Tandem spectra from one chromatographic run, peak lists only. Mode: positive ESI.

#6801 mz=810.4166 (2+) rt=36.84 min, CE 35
DOMINANT, 50-100%: m/z 679.8254	736.2926	736.9849	802.0695
INTERMEDIATE, 15-50%: m/z 666.0446	680.5052	722.6904	788.1084	801.4673	1164.4019	1165.4602
MINOR, 0-15%: m/z 308.2442	456.2590	727.6229	793.5883	994.3677	995.4584	1065.4211	1066.3966	1166.4971	1221.4417	1222.5352

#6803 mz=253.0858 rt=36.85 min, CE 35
DOMINANT, 50-100%: m/z 151.0309
MINOR, 0-15%: m/z 103.0709	129.0862	152.0630	185.1756	197.1423	225.1148	238.0871	239.0093

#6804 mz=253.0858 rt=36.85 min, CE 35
DOMINANT, 50-100%: m/z 151.0287
INTERMEDIATE, 15-50%: m/z 129.0919	238.1370
MINOR, 0-15%: m/z 102.9679	152.0916	165.1608	167.1292	169.2050	179.0959	197.0929	225.1713	239.2629

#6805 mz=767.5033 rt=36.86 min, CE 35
DOMINANT, 50-100%: m/z 749.2924
INTERMEDIATE, 15-50%: m/z 750.3346
MINOR, 0-15%: m/z 609.2858	636.2840	654.2596	722.2482	723.2814	731.3947	732.4080	739.2610

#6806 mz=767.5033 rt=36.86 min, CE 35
DOMINANT, 50-100%: m/z 749.3233
INTERMEDIATE, 15-50%: m/z 750.3080
MINOR, 0-15%: m/z 609.2631	636.2793	654.2996	655.2766	722.2192	723.3047	731.3596	732.3817	739.2940	740.3462	748.7121	751.3550

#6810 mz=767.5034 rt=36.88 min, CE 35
DOMINANT, 50-100%: m/z 749.3148
INTERMEDIATE, 15-50%: m/z 750.3186
MINOR, 0-15%: m/z 609.2468	636.3668	654.2424	722.2405	723.3434	731.3607	732.3763	739.2444

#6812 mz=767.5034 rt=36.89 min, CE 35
DOMINANT, 50-100%: m/z 749.3393
INTERMEDIATE, 15-50%: m/z 750.3481
MINOR, 0-15%: m/z 636.2618	654.3041	655.2835	722.2778	723.3585	731.3948	739.2200	740.3558	751.4041

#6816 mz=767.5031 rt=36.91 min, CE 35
DOMINANT, 50-100%: m/z 749.3052
INTERMEDIATE, 15-50%: m/z 750.3486
MINOR, 0-15%: m/z 609.1845	636.2421	654.2385	721.2344	722.1943	723.2948	731.4147	732.5268	739.2919	740.3792

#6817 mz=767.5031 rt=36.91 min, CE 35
DOMINANT, 50-100%: m/z 749.3105
INTERMEDIATE, 15-50%: m/z 750.3448
MINOR, 0-15%: m/z 609.2200	636.3893	654.2616	655.2615	721.4457	722.3185	723.3527	731.4527	739.2958	740.3326	751.3641

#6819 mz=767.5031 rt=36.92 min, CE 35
DOMINANT, 50-100%: m/z 751.2972
MINOR, 0-15%: m/z 638.3284	656.3070	723.2681	724.2192	733.3697	741.3255	749.4037

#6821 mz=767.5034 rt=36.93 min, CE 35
DOMINANT, 50-100%: m/z 749.3277
INTERMEDIATE, 15-50%: m/z 750.3396
MINOR, 0-15%: m/z 609.2076	636.2309	654.2631	722.2600	723.2614	731.4173	732.3456	739.3126

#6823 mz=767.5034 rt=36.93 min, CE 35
DOMINANT, 50-100%: m/z 749.3524
INTERMEDIATE, 15-50%: m/z 750.3547
MINOR, 0-15%: m/z 636.3107	654.2280	655.2757	721.4395	722.2988	723.3108	731.4078	732.4730	739.3206	740.3122	751.3170

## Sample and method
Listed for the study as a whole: Jatropha curcas, blank sample
Acquired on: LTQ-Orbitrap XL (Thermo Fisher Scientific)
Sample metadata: tissue: fruit; isolate: KDRI2022_SE15_JC0003; organism: Jatropha curcas; dev stage: stage 3
Study: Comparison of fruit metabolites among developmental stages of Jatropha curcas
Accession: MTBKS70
